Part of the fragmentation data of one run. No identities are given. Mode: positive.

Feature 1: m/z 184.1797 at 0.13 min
1. 143.0533, 16
2. 143.0447, 11
3. 124.0175, 33
4. 101.1142, 16
5. 101.1028, 100
6. 101.0037, 59
7. 85.0324, 10
8. 84.0770, 35
9. 82.9976, 22
10. 82.9924, 29

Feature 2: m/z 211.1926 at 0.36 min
1. 155.0394, 5
2. 149.0530, 4
3. 129.0463, 26
4. 98.9799, 100
5. 88.1086, 42
6. 80.9706, 10

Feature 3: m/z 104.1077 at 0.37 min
1. 104.1038, 100
2. 60.0808, 29
3. 59.0729, 2
4. 58.0652, 19

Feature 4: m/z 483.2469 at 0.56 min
1. 465.1588, 57
2. 420.9181, 41
3. 415.2151, 90
4. 387.1744, 52
5. 378.9440, 13
6. 212.9300, 10
7. 135.0805, 15
8. 119.0898, 29
9. 97.0762, 100
10. 69.0462, 94

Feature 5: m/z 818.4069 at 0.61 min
1. 818.4114, 24
2. 432.2385, 45
3. 415.2110, 100
4. 404.2071, 13
5. 387.1798, 23
6. 281.1386, 5
7. 119.0853, 10

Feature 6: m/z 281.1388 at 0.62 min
1. 281.1423, 83
2. 161.0416, 24
3. 160.9999, 24
4. 159.0308, 60
5. 147.0657, 23
6. 135.0806, 100
7. 119.0452, 47
8. 107.0902, 34
9. 100.9848, 57
10. 98.9764, 57

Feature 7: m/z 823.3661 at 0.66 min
1. 823.3561, 29
2. 437.1913, 100
3. 409.1601, 27

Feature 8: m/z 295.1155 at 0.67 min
1. 295.1111, 100
2. 207.0961, 21
3. 201.0365, 10
4. 193.9203, 10
5. 149.0246, 9
6. 133.0682, 25
7. 133.0605, 31
8. 113.9508, 8

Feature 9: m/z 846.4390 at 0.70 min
1. 846.4388, 30
2. 432.2366, 43
3. 415.2090, 100
4. 281.1387, 6
5. 119.0863, 10

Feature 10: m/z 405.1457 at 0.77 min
1. 405.1429, 56
2. 388.1809, 100
3. 342.9319, 11
4. 282.9006, 10
5. 238.9148, 65
6. 222.8819, 10
7. 194.9281, 14
8. 121.0632, 12
9. 106.0714, 16
10. 105.0721, 69

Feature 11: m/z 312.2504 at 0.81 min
1. 312.2482, 100
2. 268.2175, 14
3. 267.2202, 41
4. 239.1371, 17
5. 211.1513, 8
6. 211.1124, 16
7. 195.0991, 12
8. 183.1061, 23
9. 144.0684, 43
10. 88.1124, 8

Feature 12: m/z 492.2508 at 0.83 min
1. 475.3241, 10
2. 475.2951, 100
3. 419.2385, 24
4. 419.2182, 23
5. 363.1751, 70
6. 310.8795, 16
7. 307.1040, 71
8. 251.0453, 31
9. 88.1155, 23

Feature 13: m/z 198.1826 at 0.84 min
1. 198.1853, 100
2. 157.0184, 7
3. 156.0766, 31
4. 114.0356, 6
5. 113.0304, 8
6. 98.9757, 25
7. 84.0860, 1
8. 78.9856, 7
9. 54.9867, 2

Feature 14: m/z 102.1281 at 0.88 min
1. 102.1293, 100
2. 60.0842, 25
3. 60.0475, 69
4. 58.0672, 2

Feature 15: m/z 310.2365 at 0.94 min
1. 310.2371, 100
2. 293.2042, 4
3. 293.1757, 42
4. 251.1346, 3
5. 237.1100, 7
6. 225.2039, 5
7. 191.1083, 3
8. 152.1100, 3
9. 149.0974, 3
10. 101.0643, 4

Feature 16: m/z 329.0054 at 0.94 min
1. 329.0039, 64
2. 253.0020, 14
3. 252.9856, 14
4. 251.0087, 19
5. 250.9955, 5
6. 176.9974, 5
7. 176.9862, 5
8. 174.9894, 36
9. 118.9427, 6
10. 98.9854, 100

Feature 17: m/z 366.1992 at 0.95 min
1. 366.1992, 13
2. 282.1836, 10
3. 279.0938, 100
4. 243.9576, 4
5. 243.9356, 4
6. 239.1493, 4
7. 223.1078, 4
8. 88.1144, 29

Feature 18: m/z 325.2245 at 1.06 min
1. 325.2254, 100
2. 267.1771, 5
3. 226.1807, 4
4. 223.1088, 4
5. 208.1683, 13
6. 180.1710, 6
7. 155.0467, 8
8. 98.9863, 9
9. 88.1138, 5
10. 59.0629, 95

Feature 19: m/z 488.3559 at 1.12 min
1. 488.3589, 100
2. 471.3427, 18
3. 471.3264, 30
4. 471.3103, 4
5. 359.2045, 41
6. 233.1942, 9
7. 165.0919, 4
8. 147.0807, 5
9. 121.0672, 5
10. 88.1080, 4

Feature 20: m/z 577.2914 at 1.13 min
1. 577.2831, 100
2. 560.3943, 15
3. 456.9399, 1
4. 448.2443, 3
5. 321.2542, 3
6. 59.0633, 10

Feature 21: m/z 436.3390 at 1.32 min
1. 436.3416, 100
2. 419.3189, 49
3. 401.2350, 7
4. 271.9915, 6
5. 271.9752, 18
6. 213.9342, 5
7. 149.0245, 26

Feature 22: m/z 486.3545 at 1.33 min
1. 425.9724, 22
2. 100.1164, 11
3. 88.1143, 100

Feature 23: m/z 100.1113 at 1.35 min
1. 100.1147, 90
2. 83.0872, 74
3. 59.0643, 5
4. 55.0578, 100
5. 53.0395, 6

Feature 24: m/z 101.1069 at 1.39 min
1. 101.1105, 100
2. 84.0922, 13
3. 60.0489, 4
4. 59.0628, 68
5. 56.0581, 8

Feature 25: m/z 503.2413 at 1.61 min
1. 503.2471, 100
2. 397.1575, 11
3. 369.1647, 7
4. 338.9773, 13
5. 337.0091, 7
6. 323.2312, 8
7. 249.1093, 11
8. 133.0652, 10
9. 119.0863, 25
10. 105.0717, 11

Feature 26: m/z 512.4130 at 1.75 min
1. 512.4199, 17
2. 495.3792, 7
3. 494.3710, 7
4. 494.3422, 5
5. 327.2060, 9
6. 186.0778, 36
7. 185.0760, 48
8. 184.0729, 100
9. 133.0862, 5
10. 124.9974, 6

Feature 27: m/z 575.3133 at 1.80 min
1. 575.3078, 100
2. 533.3500, 5
3. 532.3604, 3
4. 532.3295, 4
5. 493.3513, 11
6. 474.2629, 7
7. 349.1846, 1
8. 59.0627, 14

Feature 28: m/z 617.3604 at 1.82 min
1. 617.3690, 11
2. 532.3373, 100
3. 518.2559, 3
4. 473.2628, 41
5. 327.2896, 6
6. 146.9811, 4

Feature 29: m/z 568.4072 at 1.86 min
1. 568.4077, 12
2. 510.3550, 100
3. 492.3427, 8
4. 184.0735, 14

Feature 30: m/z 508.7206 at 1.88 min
1. 492.3488, 34
2. 491.2946, 56
3. 184.0714, 100
4. 102.0889, 15
5. 88.1122, 55

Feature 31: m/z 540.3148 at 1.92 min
1. 540.3176, 100
2. 532.3077, 5
3. 372.9768, 6
4. 309.2164, 7
5. 262.0848, 5
6. 262.0682, 5
7. 203.0046, 19
8. 146.9831, 4
9. 104.1110, 14
10. 86.0984, 4

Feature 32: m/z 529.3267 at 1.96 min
1. 529.3286, 100
2. 499.7902, 6
3. 492.3444, 14
4. 492.2772, 3
5. 445.2043, 4
6. 433.2001, 2
7. 327.2891, 3
8. 240.0994, 2
9. 162.9467, 2
10. 104.1079, 9

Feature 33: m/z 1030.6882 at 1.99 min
1. 1030.6864, 100
2. 1027.4071, 1
3. 1020.7040, 1
4. 1019.7015, 15
5. 938.5620, 1
6. 776.0027, 1
7. 532.3372, 3
8. 524.3707, 1
9. 510.3556, 5
10. 104.1073, 1

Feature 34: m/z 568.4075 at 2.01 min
1. 568.4088, 14
2. 510.3557, 100
3. 492.3448, 7
4. 184.0734, 12

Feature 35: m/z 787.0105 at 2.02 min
1. 787.0114, 17
2. 533.3366, 4
3. 532.3360, 100
4. 473.2628, 23
5. 104.1068, 3

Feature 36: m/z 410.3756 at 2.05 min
1. 410.3770, 100
2. 393.3289, 6
3. 393.2945, 31
4. 327.1879, 9
5. 281.1765, 8
6. 262.9882, 19
7. 149.0237, 8
8. 100.1104, 6
9. 88.1125, 10
10. 59.0646, 66

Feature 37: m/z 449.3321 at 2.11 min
1. 449.3382, 100
2. 59.0699, 9
3. 59.0635, 57

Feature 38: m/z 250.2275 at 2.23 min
1. 250.2263, 100
2. 208.1795, 47
3. 208.1424, 7
4. 207.1730, 4
5. 167.1513, 4
6. 166.1349, 40
7. 166.0601, 4
8. 125.1108, 4
9. 124.0888, 26
10. 123.0787, 5

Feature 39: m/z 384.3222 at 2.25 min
1. 367.2758, 24
2. 367.2675, 16
3. 331.2612, 12
4. 326.2772, 16
5. 325.2786, 18
6. 323.9753, 27
7. 288.9324, 23
8. 127.0809, 17
9. 88.1136, 21
10. 59.0645, 100

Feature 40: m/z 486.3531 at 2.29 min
1. 486.3575, 100
2. 427.3313, 1
3. 426.0573, 1
4. 399.2489, 21
5. 366.0079, 3
6. 322.0270, 2
7. 88.1133, 46

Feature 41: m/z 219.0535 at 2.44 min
1. 159.0318, 39
2. 158.9983, 29
3. 99.9799, 4
4. 98.9752, 100
5. 96.9965, 3
6. 71.9536, 4
7. 54.9954, 4
8. 54.9892, 6

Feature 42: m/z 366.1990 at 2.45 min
1. 324.1843, 5
2. 296.9096, 3
3. 282.1843, 5
4. 279.0938, 100
5. 223.1064, 7
6. 201.0491, 13
7. 88.1138, 33

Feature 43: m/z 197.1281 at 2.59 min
1. 197.1262, 100
2. 169.8933, 54
3. 155.9813, 62
4. 155.0795, 34
5. 154.9720, 96
6. 152.9272, 51
7. 137.9023, 39
8. 114.9525, 53
9. 113.9520, 73
10. 113.0344, 64

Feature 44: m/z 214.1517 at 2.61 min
1. 214.1494, 72
2. 197.1273, 100
3. 179.1042, 15
4. 172.9877, 66
5. 155.0817, 45
6. 154.9804, 30
7. 113.9854, 14
8. 113.9496, 41
9. 113.0339, 75
10. 71.9448, 15

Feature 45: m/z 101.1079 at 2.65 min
1. 101.1090, 100
2. 84.0927, 7
3. 84.0834, 2
4. 60.0477, 3
5. 59.0626, 56
6. 56.0611, 13
7. 55.0555, 6

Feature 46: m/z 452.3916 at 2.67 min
1. 452.3862, 75
2. 435.3664, 99
3. 434.3713, 12
4. 331.9859, 31
5. 271.9405, 9
6. 239.1493, 100
7. 177.1130, 8
8. 133.0827, 19
9. 89.0629, 19
10. 84.0782, 5

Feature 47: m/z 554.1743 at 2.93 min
1. 554.1766, 25
2. 537.1453, 8
3. 371.1010, 100
4. 355.0690, 72
5. 341.0173, 4
6. 297.0828, 6
7. 281.0504, 24
8. 266.9988, 23
9. 223.0625, 23
10. 207.0316, 11

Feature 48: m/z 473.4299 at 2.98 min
1. 473.4327, 81
2. 414.2590, 15
3. 413.2633, 79
4. 390.2512, 8
5. 353.1400, 5
6. 301.1474, 4
7. 295.1929, 5
8. 281.0519, 5
9. 88.1135, 100

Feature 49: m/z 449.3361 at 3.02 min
1. 449.3383, 100
2. 405.0267, 1
3. 372.1164, 2
4. 367.2848, 2
5. 366.2574, 1
6. 344.9972, 2
7. 300.9840, 3
8. 284.9632, 5
9. 88.1189, 1
10. 59.0636, 44

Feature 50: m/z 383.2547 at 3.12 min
1. 383.2534, 100
2. 339.0070, 3
3. 323.2257, 13
4. 322.9910, 5
5. 309.2105, 51
6. 296.1941, 2
7. 262.9639, 5
8. 198.9583, 2
9. 157.0968, 2
10. 88.1108, 2

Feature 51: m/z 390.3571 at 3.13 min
1. 390.3553, 100
2. 373.2917, 5
3. 373.2541, 4
4. 373.1777, 4
5. 355.1534, 5
6. 349.0647, 6
7. 349.0054, 4
8. 315.2146, 5
9. 303.1500, 4
10. 88.1174, 5

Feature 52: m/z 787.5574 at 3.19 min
1. 787.5622, 70
2. 727.5358, 32
3. 653.5098, 8
4. 635.4844, 4
5. 443.2605, 100
6. 401.2603, 7
7. 383.2471, 4
8. 309.2112, 17

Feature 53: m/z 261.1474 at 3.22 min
1. 201.0624, 21
2. 160.0353, 29
3. 160.0008, 9
4. 159.0317, 25
5. 158.9981, 19
6. 141.0426, 16
7. 141.0041, 22
8. 140.0027, 30
9. 99.9798, 26
10. 98.9762, 100

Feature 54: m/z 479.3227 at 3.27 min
1. 479.3260, 94
2. 413.2749, 3
3. 89.1161, 26
4. 88.1134, 100
5. 59.0636, 26

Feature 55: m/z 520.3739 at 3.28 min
1. 520.3763, 100
2. 503.3445, 4
3. 503.3106, 22
4. 461.3203, 3
5. 437.2750, 3
6. 414.2729, 13
7. 363.1701, 6
8. 133.0834, 3
9. 129.1017, 3
10. 100.1124, 29

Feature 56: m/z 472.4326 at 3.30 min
1. 427.3237, 6
2. 414.2966, 9
3. 414.2712, 84
4. 414.2565, 25
5. 413.2685, 100
6. 389.1829, 12
7. 102.1284, 60
8. 88.1208, 12
9. 74.0926, 7
10. 60.0851, 5

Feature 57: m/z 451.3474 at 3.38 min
1. 451.3524, 100
2. 286.9930, 5
3. 60.0682, 5
4. 59.0632, 44

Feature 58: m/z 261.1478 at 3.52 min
1. 201.0599, 12
2. 160.0381, 23
3. 159.9991, 28
4. 159.0312, 7
5. 158.9975, 14
6. 141.0385, 10
7. 141.0071, 25
8. 140.0012, 20
9. 99.9817, 16
10. 98.9756, 100

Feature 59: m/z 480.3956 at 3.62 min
1. 480.3929, 100
2. 414.2346, 3
3. 89.1166, 35
4. 88.1135, 87
5. 88.0791, 3

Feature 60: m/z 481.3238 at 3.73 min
1. 481.3309, 20
2. 463.3113, 9
3. 421.2689, 19
4. 413.2651, 25
5. 373.9850, 11
6. 327.2889, 100
7. 257.0020, 9
8. 169.0260, 18
9. 89.1160, 10
10. 88.1137, 17

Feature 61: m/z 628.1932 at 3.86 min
1. 628.1943, 58
2. 593.1517, 8
3. 445.1193, 28
4. 429.0888, 15
5. 371.1013, 100
6. 355.0705, 95
7. 341.0181, 20
8. 281.0505, 20
9. 266.9987, 22
10. 223.0635, 25

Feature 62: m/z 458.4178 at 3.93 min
1. 458.4220, 90
2. 441.3245, 12
3. 398.2953, 100
4. 397.2910, 12
5. 174.0464, 4
6. 173.0392, 13
7. 156.0321, 4
8. 155.0311, 7
9. 88.1133, 98
10. 88.0779, 4

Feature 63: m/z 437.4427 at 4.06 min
1. 437.4464, 5
2. 392.2876, 100
3. 391.2819, 10
4. 280.1640, 10
5. 279.1590, 7
6. 168.0368, 6
7. 167.0340, 14
8. 150.0267, 32
9. 149.0233, 70
10. 88.1130, 7

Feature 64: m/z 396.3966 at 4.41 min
1. 396.3946, 84
2. 379.3093, 5
3. 351.3440, 11
4. 338.3487, 16
5. 321.3146, 4
6. 253.1435, 4
7. 154.0259, 3
8. 88.1125, 5
9. 59.0637, 100

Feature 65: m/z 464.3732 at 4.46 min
1. 464.3676, 95
2. 447.1117, 24
3. 431.0923, 4
4. 405.2294, 8
5. 391.2874, 8
6. 171.1391, 7
7. 74.0983, 100

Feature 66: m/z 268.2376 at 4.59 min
1. 268.2381, 91
2. 251.1853, 28
3. 209.1624, 37
4. 167.1564, 13
5. 152.1066, 29
6. 149.0254, 15
7. 143.1544, 100
8. 126.0915, 22
9. 108.0803, 12
10. 84.0826, 20

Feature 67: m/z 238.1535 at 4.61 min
1. 238.1558, 100
2. 221.1647, 23
3. 221.1019, 14
4. 196.9161, 22
5. 196.1105, 18
6. 154.0647, 8
7. 127.0943, 9
8. 98.9739, 8
9. 88.1173, 15
10. 84.0829, 31

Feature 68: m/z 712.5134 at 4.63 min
1. 712.5110, 100
2. 652.2692, 7
3. 88.1140, 20

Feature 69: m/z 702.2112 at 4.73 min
1. 702.2128, 100
2. 667.1754, 12
3. 445.1197, 37
4. 429.0882, 40
5. 371.1010, 53
6. 355.0694, 60
7. 341.0178, 28
8. 281.0505, 19
9. 266.9996, 13
10. 223.0630, 14

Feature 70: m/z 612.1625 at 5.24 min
1. 612.1640, 61
2. 595.1380, 20
3. 373.0794, 6
4. 355.0699, 70
5. 299.0618, 8
6. 297.0833, 54
7. 281.0512, 100
8. 266.9999, 7
9. 223.0641, 23
10. 207.0330, 14

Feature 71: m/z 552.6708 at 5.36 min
1. 552.6733, 100
2. 59.0633, 16

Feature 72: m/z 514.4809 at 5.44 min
1. 514.4767, 100
2. 497.3893, 5
3. 497.3496, 4
4. 454.2769, 4
5. 413.2629, 36
6. 329.2121, 4
7. 328.1993, 3
8. 88.1128, 78
9. 88.0790, 4

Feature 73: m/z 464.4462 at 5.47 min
1. 464.4513, 18
2. 447.3506, 11
3. 447.3327, 4
4. 417.3319, 18
5. 343.0082, 3
6. 264.2710, 23
7. 165.0377, 5
8. 149.0242, 13
9. 88.1136, 7
10. 74.0983, 100

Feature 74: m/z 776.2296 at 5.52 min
1. 776.2297, 100
2. 741.1906, 14
3. 503.1063, 13
4. 445.1187, 18
5. 429.0885, 19
6. 371.1007, 35
7. 355.0700, 32
8. 341.0178, 13
9. 297.0802, 6
10. 281.0507, 15

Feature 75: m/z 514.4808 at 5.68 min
1. 514.4835, 100
2. 497.3714, 5
3. 456.3632, 6
4. 454.3603, 3
5. 413.2642, 50
6. 385.2404, 3
7. 88.1137, 94

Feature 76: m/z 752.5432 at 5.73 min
1. 752.5440, 100
2. 721.3619, 4
3. 721.3392, 4
4. 671.2383, 3
5. 653.4400, 5
6. 100.1178, 8
7. 88.1155, 1

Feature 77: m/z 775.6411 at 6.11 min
1. 775.6392, 15
2. 717.5878, 100
3. 184.0732, 24

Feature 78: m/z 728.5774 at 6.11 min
1. 728.5782, 21
2. 718.6033, 7
3. 718.5784, 4
4. 717.5881, 100
5. 681.5143, 5
6. 680.5029, 38
7. 556.5032, 28
8. 184.0745, 34

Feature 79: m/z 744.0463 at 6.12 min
1. 744.0498, 100
2. 715.0053, 2
3. 714.5081, 5
4. 711.4436, 3
5. 534.5289, 4
6. 516.5346, 2
7. 516.5074, 4
8. 477.2920, 6
9. 360.9915, 4
10. 184.0834, 2

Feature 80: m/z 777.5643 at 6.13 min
1. 777.5613, 18
2. 747.5488, 6
3. 739.5695, 8
4. 719.5926, 100
5. 718.5986, 17
6. 718.0103, 3
7. 680.5038, 6
8. 556.5046, 3
9. 185.0773, 4
10. 184.0725, 17

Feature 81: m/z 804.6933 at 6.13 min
1. 804.6945, 13
2. 717.5919, 100
3. 414.2712, 7
4. 413.2672, 6
5. 184.0740, 20

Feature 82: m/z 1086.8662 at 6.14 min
1. 1086.8650, 52
2. 740.5759, 4
3. 739.5702, 60
4. 718.5911, 7
5. 717.5865, 100
6. 680.4971, 11
7. 556.5064, 4
8. 184.0738, 12

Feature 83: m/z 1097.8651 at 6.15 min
1. 1097.8616, 52
2. 740.5761, 5
3. 739.5724, 100
4. 680.4931, 18
5. 556.5043, 6

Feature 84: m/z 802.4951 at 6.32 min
1. 802.4932, 100
2. 715.4604, 33
3. 579.5399, 1
4. 532.2355, 16
5. 445.2003, 10
6. 223.9717, 4

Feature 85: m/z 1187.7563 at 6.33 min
1. 1187.7457, 100
2. 795.4960, 15
3. 787.5427, 6
4. 787.5192, 10
5. 786.5382, 28
6. 774.5320, 8
7. 773.5394, 14
8. 773.5091, 6
9. 580.5286, 2
10. 437.2833, 3

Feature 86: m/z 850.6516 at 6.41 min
1. 850.6536, 100
2. 790.4936, 84
3. 789.4902, 5
4. 734.4700, 3
5. 579.5328, 19
6. 100.1126, 3

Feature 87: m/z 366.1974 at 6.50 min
1. 366.1999, 27
2. 314.9336, 5
3. 279.0928, 100
4. 223.1010, 4
5. 201.0468, 11
6. 88.1127, 33

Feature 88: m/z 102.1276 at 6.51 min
1. 102.1294, 100
2. 74.0995, 2
3. 60.0846, 27
4. 60.0475, 37
5. 58.0698, 3

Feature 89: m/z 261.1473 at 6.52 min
1. 160.0303, 46
2. 159.9874, 23
3. 159.0323, 30
4. 141.0396, 22
5. 140.0006, 36
6. 99.9816, 30
7. 98.9767, 100
8. 88.1155, 6

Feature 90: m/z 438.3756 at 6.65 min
1. 421.3560, 93
2. 397.2953, 43
3. 393.2980, 33
4. 392.2874, 48
5. 351.2079, 45
6. 253.1326, 54
7. 239.1488, 100
8. 150.0270, 80
9. 133.0858, 35
10. 88.1138, 52

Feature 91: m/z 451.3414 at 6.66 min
1. 451.3407, 100
2. 434.1606, 15
3. 356.9352, 13
4. 287.0116, 3
5. 175.0107, 5
6. 89.1180, 7
7. 60.0914, 4
8. 60.0723, 5
9. 60.0644, 7
10. 59.0631, 27

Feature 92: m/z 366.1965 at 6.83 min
1. 331.9539, 5
2. 279.0928, 100
3. 201.0471, 15
4. 88.1140, 27

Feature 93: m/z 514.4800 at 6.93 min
1. 514.4767, 94
2. 497.3783, 10
3. 413.2661, 85
4. 88.1127, 100

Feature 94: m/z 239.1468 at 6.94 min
1. 197.0912, 37
2. 180.9840, 24
3. 163.0756, 100
4. 155.0406, 18
5. 154.0867, 51
6. 127.0470, 41
7. 113.0472, 15
8. 105.0328, 51
9. 84.0858, 22
10. 59.0504, 37

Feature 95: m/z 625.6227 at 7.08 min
1. 625.6162, 74
2. 552.5361, 19
3. 534.5197, 100
4. 516.5143, 11
5. 264.2716, 21
6. 252.2694, 5
7. 74.0990, 26

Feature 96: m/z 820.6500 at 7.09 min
1. 820.6493, 19
2. 762.5977, 100
3. 184.0724, 14

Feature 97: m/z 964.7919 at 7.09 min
1. 964.7925, 42
2. 574.5137, 100
3. 413.2641, 18

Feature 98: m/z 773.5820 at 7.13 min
1. 773.5912, 12
2. 763.5961, 9
3. 762.5987, 100
4. 725.5052, 16
5. 601.5172, 7
6. 579.5340, 5
7. 184.0728, 17

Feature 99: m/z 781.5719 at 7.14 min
1. 781.5730, 100
2. 762.5788, 2
3. 743.4501, 4
4. 741.4599, 2
5. 654.2726, 2
6. 646.4415, 6
7. 579.5541, 2
8. 579.5275, 5
9. 492.3459, 26
10. 492.2661, 2

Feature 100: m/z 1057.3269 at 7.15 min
1. 1057.3335, 86
2. 782.0679, 14
3. 781.5728, 100
4. 646.4485, 5
5. 579.5309, 4
6. 574.5141, 4
7. 492.3457, 15

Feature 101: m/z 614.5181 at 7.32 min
1. 614.5153, 100
2. 597.3832, 5
3. 579.3756, 12
4. 563.3441, 11
5. 549.3300, 4
6. 532.3339, 4
7. 429.2293, 4
8. 281.0161, 9
9. 267.0016, 4
10. 100.1134, 24

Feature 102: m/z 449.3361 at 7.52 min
1. 449.3369, 100
2. 59.0631, 66

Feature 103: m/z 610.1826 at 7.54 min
1. 610.1837, 100
2. 415.0349, 2
3. 400.9907, 5
4. 355.0688, 56
5. 337.2736, 2
6. 326.9471, 2
7. 281.0532, 16
8. 266.9992, 7
9. 221.0873, 11
10. 147.0644, 5

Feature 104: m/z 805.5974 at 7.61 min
1. 805.5863, 84
2. 745.5104, 5
3. 745.4684, 5
4. 745.4324, 5
5. 743.4734, 8
6. 743.4399, 7
7. 415.2716, 17
8. 414.2694, 27
9. 413.2655, 13
10. 143.1540, 100

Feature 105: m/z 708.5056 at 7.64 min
1. 708.5089, 100
2. 663.4507, 82
3. 607.3922, 39
4. 593.5012, 4
5. 551.3287, 32
6. 495.2649, 26
7. 439.1975, 3
8. 383.1484, 3

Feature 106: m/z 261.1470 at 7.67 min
1. 201.0197, 17
2. 160.0012, 24
3. 159.0354, 15
4. 159.0262, 25
5. 159.0017, 28
6. 141.0412, 37
7. 141.0070, 42
8. 140.0014, 32
9. 99.9820, 28
10. 98.9759, 100

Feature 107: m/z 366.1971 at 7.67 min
1. 366.1958, 27
2. 279.0944, 100
3. 201.0462, 18
4. 88.1130, 32

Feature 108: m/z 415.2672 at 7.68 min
1. 397.3294, 11
2. 397.3097, 4
3. 303.1468, 33
4. 302.1498, 13
5. 234.9121, 9
6. 103.1321, 8
7. 102.1262, 13
8. 89.1164, 37
9. 88.1142, 100

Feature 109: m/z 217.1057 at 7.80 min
1. 217.1053, 100
2. 175.9855, 20
3. 173.0743, 6
4. 159.0133, 5
5. 158.0118, 19
6. 157.0157, 42
7. 155.9756, 5
8. 115.9618, 5
9. 98.9758, 84
10. 54.9859, 6

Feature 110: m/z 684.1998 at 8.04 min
1. 684.2004, 100
2. 429.0880, 27
3. 400.9830, 2
4. 355.0691, 11
5. 341.0174, 19
6. 281.0511, 3
7. 266.9979, 3
8. 221.0837, 5
9. 207.0317, 3
10. 147.0651, 1

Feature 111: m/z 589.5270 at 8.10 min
1. 589.5292, 100
2. 59.0630, 32

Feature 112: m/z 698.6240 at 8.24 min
1. 698.6255, 100
2. 681.5017, 4
3. 681.4745, 2
4. 591.3804, 1
5. 583.5497, 19
6. 581.5330, 10
7. 579.3231, 1
8. 369.3487, 2
9. 309.0457, 4
10. 88.1132, 38

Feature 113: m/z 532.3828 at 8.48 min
1. 532.3840, 34
2. 515.4131, 100
3. 515.3511, 4
4. 329.2140, 29
5. 143.0160, 25
6. 115.0205, 4

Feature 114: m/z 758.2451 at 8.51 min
1. 503.1066, 77
2. 429.0882, 54
3. 415.0359, 31
4. 355.0690, 34
5. 341.0180, 46
6. 326.9654, 9
7. 281.0509, 100
8. 221.0841, 20
9. 207.0320, 9
10. 147.0654, 11

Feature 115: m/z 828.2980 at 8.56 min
1. 828.2876, 100
2. 768.4949, 8
3. 768.4272, 6
4. 743.3595, 4
5. 643.3530, 3
6. 590.4071, 5
7. 463.2488, 7
8. 243.0781, 12
9. 219.1894, 2
10. 88.1132, 42

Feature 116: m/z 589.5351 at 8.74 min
1. 589.5264, 100
2. 59.0635, 21

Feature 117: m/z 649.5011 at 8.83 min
1. 614.5997, 40
2. 613.6011, 4
3. 562.4005, 100
4. 88.1131, 16

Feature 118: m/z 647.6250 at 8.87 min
1. 612.5956, 100
2. 360.3535, 7
3. 332.3210, 6

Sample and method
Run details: method: reversed-phase LC-MS, positive mode, QTOF; material: lipid standards; run type: standard
Data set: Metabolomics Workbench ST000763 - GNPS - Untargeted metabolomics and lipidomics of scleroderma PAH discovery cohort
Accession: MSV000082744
